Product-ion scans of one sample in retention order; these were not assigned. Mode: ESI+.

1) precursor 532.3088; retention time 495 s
mz	343.315	401.176	403.302	445.387	457.465	459.275	471.455	473.308	475.207	487.416	489.469	497.442	498.367	501.360	514.753	515.472	516.343	524.788
Abundance	7	7	20	12	11	7	7	29	17	12	8	17	15	7	14	100	30	50

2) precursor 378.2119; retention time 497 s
mz	95.113	99.093	101.048	111.127	113.106	123.136	125.080	137.162	141.094	142.174	157.125	195.132	248.194	318.242	332.266	343.287	360.256	361.184
Abundance	22	78	22	45	49	29	12	14	26	19	27	16	48	12	12	21	100	83

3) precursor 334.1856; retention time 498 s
mz	97.110	99.118	101.081	109.080	111.124	113.129	115.128	123.122	167.066	169.091	171.068	204.050	215.148	274.262	288.175	299.132	316.262	317.222
Abundance	31	26	23	26	16	21	20	20	20	23	35	22	19	11	12	24	85	100

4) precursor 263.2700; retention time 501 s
mz	132.133	203.102	205.088	217.178	227.184	235.214	245.171
Abundance	100	3	3	3	2	2	32

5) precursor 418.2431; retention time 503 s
mz	123.129	269.314	275.305	289.258	293.224	331.230	341.203	345.193	359.180	361.413	363.166	373.209	375.395	377.241	383.470	384.333	401.311	402.318
Abundance	9	5	7	5	5	10	5	5	14	10	24	8	8	5	8	6	100	31

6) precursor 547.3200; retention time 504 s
mz	415.353	417.340	433.342	459.370	470.461	471.404	473.312	485.487	487.463	489.322	501.499	503.563	511.517	512.299	528.743	529.461	530.390	538.493
Abundance	6	18	5	13	5	6	6	9	13	14	6	10	7	8	15	100	43	9

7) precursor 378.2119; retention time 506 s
mz	97.058	99.118	101.037	111.088	113.076	115.100	123.150	137.115	141.104	157.094	231.211	248.197	318.297	342.295	343.253	350.302	360.141	361.266
Abundance	41	46	24	16	36	44	27	20	26	34	11	36	11	14	15	11	100	84

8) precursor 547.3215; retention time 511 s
mz	357.174	361.224	417.259	427.218	433.302	447.352	459.324	473.250	485.491	487.483	489.248	501.515	503.373	511.618	512.326	529.360	530.434	538.668
Abundance	6	6	26	5	5	7	16	5	7	17	13	9	12	8	10	100	47	6

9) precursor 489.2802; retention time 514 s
mz	123.159	269.209	359.272	401.151	413.347	415.302	427.507	429.118	431.377	443.348	445.417	453.311	454.359	470.365	471.391	472.379	480.834	481.530
Abundance	5	6	11	20	6	7	6	13	9	10	9	14	11	7	100	34	55	6

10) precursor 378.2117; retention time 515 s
mz	99.131	113.109	115.043	123.165	137.121	141.093	142.144	157.118	195.220	248.223	289.234	290.280	311.204	320.275	332.392	343.289	360.318	361.237
Abundance	77	55	67	51	17	42	20	58	20	46	16	15	17	15	21	38	100	99

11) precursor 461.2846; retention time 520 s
mz	141.105	155.114	255.238	269.160	289.203	303.103	321.217	331.173	373.289	387.271	401.224	403.185	415.409	425.164	426.292	443.210	444.195	461.288
Abundance	8	7	7	6	13	9	5	5	7	5	12	10	5	9	7	74	28	100

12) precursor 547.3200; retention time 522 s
mz	415.469	417.195	445.298	447.340	459.385	473.415	485.494	486.861	487.481	489.382	501.497	503.337	511.288	512.306	528.694	529.494	530.370	539.118
Abundance	5	36	5	7	17	11	9	5	19	15	7	5	11	12	15	100	43	6

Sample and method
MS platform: LTQ Velos ETD
This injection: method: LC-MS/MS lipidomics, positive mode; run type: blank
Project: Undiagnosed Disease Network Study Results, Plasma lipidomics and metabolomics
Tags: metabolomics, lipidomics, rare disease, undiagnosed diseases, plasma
